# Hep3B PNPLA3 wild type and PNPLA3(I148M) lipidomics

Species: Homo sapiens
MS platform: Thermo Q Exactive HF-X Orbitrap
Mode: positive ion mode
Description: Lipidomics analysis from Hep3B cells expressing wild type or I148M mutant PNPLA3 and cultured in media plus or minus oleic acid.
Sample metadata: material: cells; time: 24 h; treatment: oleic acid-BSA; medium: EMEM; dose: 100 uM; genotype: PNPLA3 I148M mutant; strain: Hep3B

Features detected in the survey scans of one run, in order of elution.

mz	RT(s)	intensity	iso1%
566.5499	795	1.8e6	44
1518.1444	795	8.9e5	90
858.5965	795	6.6e5	-
282.2788	796	1.7e6	-
1506.1370	796	1.4e6	34
703.5739	796	1.3e6	-
804.6207	796	1.1e6	-
1552.1307	796	1.0e6	71
788.5202	796	8.7e5	-
1540.1365	796	8.1e5	-
738.6503	796	7.9e5	-
761.6680	796	7.7e5	-
1148.7655	797	2.2e6	54
753.6127	798	3.2e6	-
794.6043	798	2.1e6	-
825.5592	798	1.6e6	-
1482.9041	798	1.4e6	80
752.5585	798	1.0e6	-
1543.1496	798	6.2e5	-
483.4082	798	6.0e5	-
779.5637	799	3.0e6	53
810.6528	799	1.5e6	-
840.5758	799	1.4e6	60
802.5747	799	9.5e5	-
584.4725	800	1.2e6	-
796.0754	800	6.2e5	-
825.6178	800	7.3e5	-
717.6125	800	5.8e5	-
891.5952	801	3.6e6	54
824.5558	801	2.7e6	-
944.5568	801	8.1e5	-
842.5894	801	7.7e5	-
850.5630	801	6.4e5	-
818.6055	802	5.5e6	58
830.6377	802	1.7e6	-
668.6171	802	1.2e6	-
913.5779	802	1.1e6	57
1027.9123	802	9.7e5	73
876.5692	802	8.9e5	57
767.6024	802	6.6e5	-
798.5408	803	2.5e6	-
1279.8239	803	2.4e6	81
829.6780	803	1.3e6	43
799.6020	803	9.9e5	-
772.6408	803	7.0e5	-
805.6235	803	5.9e5	-
834.5976	804	4.7e6	51
759.6360	804	1.5e6	-
745.6565	805	1.5e6	42
805.5787	805	1.2e6	-
729.6589	805	1.0e6	-
1106.7553	806	3.1e6	55
1123.7810	806	8.0e5	47
1103.9404	807	1.5e6	71
1349.0580	807	1.5e6	61
1323.0431	807	7.9e5	72
563.4641	808	4.8e6	40
558.5088	808	2.1e6	43
579.4379	808	1.6e6	41
1375.0734	808	1.0e6	81
1129.9549	808	4.8e6	79
523.4718	808	1.1e6	46
1309.8348	808	9.7e5	94
849.6208	808	6.7e5	-
745.6213	809	8.1e6	47
806.5678	809	2.9e6	56
644.4937	809	1.1e6	-
680.4797	810	1.3e6	-
986.7125	810	1.3e6	76
567.4979	810	8.3e5	-
452.3942	810	6.6e5	-
605.4536	811	7.2e6	38
549.4872	811	6.5e6	41
285.2421	811	5.5e6	17
706.5376	811	2.8e6	47
1151.0142	811	1.2e6	72
1171.9456	811	7.3e5	83
848.6174	811	7.0e5	-
1080.7396	812	4.6e6	61
863.6341	812	1.7e6	-
850.6311	812	1.3e6	-
1097.7661	812	8.8e5	94
846.5998	812	7.5e5	64
1102.7209	812	7.4e5	70
655.4692	813	2.4e6	35
1205.9861	813	2.0e6	62
639.4952	814	8.4e6	44
820.5830	814	6.9e6	60
1232.0012	814	2.6e6	72
688.5506	814	1.4e6	58
676.5261	814	1.0e6	-
740.5560	815	7.2e5	-
798.6561	816	1.9e6	-
361.2732	816	1.8e6	-
625.5193	816	7.0e5	-
818.5672	816	6.3e5	-
681.4847	817	8.0e6	43
643.5289	817	5.7e6	47
1258.0179	817	3.0e6	67
780.9404	817	7.8e5	-
778.6119	817	7.8e5	-
934.6369	817	7.6e5	-
653.5493	817	7.6e5	-
1518.1463	817	6.5e5	120
1308.0357	817	5.8e5	126
524.5397	818	2.3e6	45
803.6247	818	1.9e6	-
780.5511	818	1.1e6	46
797.6536	818	3.6e6	-
617.5498	818	1.1e6	53
1528.1319	818	6.4e5	151
629.5498	819	7.4e6	53
702.5424	819	7.0e6	46
591.5340	819	3.0e6	45
1544.1607	819	1.6e6	89
1363.0733	819	1.4e6	68
688.5202	819	9.9e5	-
1570.1770	819	7.9e5	93
1564.1290	819	7.6e5	117
1582.1783	819	7.3e5	78
822.6346	819	6.7e5	-
1402.0914	819	6.0e5	69
1483.9350	819	5.8e5	-
1132.7710	820	5.9e6	60
792.5503	820	5.2e6	57
1540.1307	820	2.7e6	87
754.5348	820	1.7e6	52
1556.1611	820	1.5e6	65
1502.1153	820	1.5e6	95
1149.7975	820	1.1e6	69
214.3668	820	9.9e5	-
1389.0892	820	8.9e5	94
841.6413	820	8.1e5	-
1154.7525	820	6.9e5	-
860.6132	821	1.2e6	53
1197.9609	821	6.2e5	98
313.2733	822	4.6e6	21
1156.9743	822	2.7e6	-
387.2888	822	1.3e6	-
1181.9859	823	7.5e6	82
745.5927	823	6.8e6	-
707.5003	823	3.0e6	50
1177.0298	823	1.6e6	70
651.5349	823	6.1e5	-
388.2924	823	5.8e5	-
728.5584	824	4.3e6	49
669.5450	824	3.8e6	51
540.4468	824	1.2e6	-
868.6058	824	1.0e6	53
672.5252	824	8.7e5	-
768.3369	824	7.4e5	-
805.5778	824	6.5e5	-
663.4529	825	2.8e6	44
1284.0334	825	1.0e6	107
438.3786	825	8.8e5	-
944.7028	825	6.7e5	-
766.5718	825	6.7e5	-
1203.0470	826	3.2e6	107
593.5134	826	2.0e6	48
712.5872	826	1.9e6	50
1223.9769	826	1.6e6	67
677.4664	826	9.0e5	-
1324.8553	826	6.1e5	-
1263.8296	827	2.2e6	72
771.6377	827	1.7e6	51
600.4674	827	1.2e6	-
804.5755	827	9.2e5	-
847.6895	827	8.3e5	-
822.5978	828	7.6e6	51
902.8170	828	2.5e6	77
876.8007	828	1.7e6	36
874.7859	828	7.1e5	-
658.5097	829	1.5e6	-
774.5342	829	1.1e6	-
810.6825	830	8.4e5	51
794.6052	831	7.3e6	54
890.6372	831	3.3e6	53
550.5552	831	1.7e6	36
658.5954	831	6.8e5	-
792.6703	831	6.5e5	-
970.7183	832	2.6e6	62
824.6133	832	2.5e6	50
1006.8599	832	8.0e5	-
918.6867	832	7.7e5	67
992.7016	832	7.7e5	73
641.5496	832	6.3e5	56
1106.7555	833	4.0e6	70
1181.0387	833	3.0e6	88
821.6248	833	2.5e6	-
665.5979	833	1.9e6	-
1154.0758	833	1.1e6	54
1128.7380	833	7.6e5	62
700.6063	833	6.6e5	-
527.4343	833	6.3e5	-
778.5746	834	3.5e6	48
610.5853	834	2.4e6	49
604.5063	834	1.3e6	40
264.2684	834	9.3e5	-
1123.7814	834	8.4e5	-
1457.9190	834	6.1e5	98
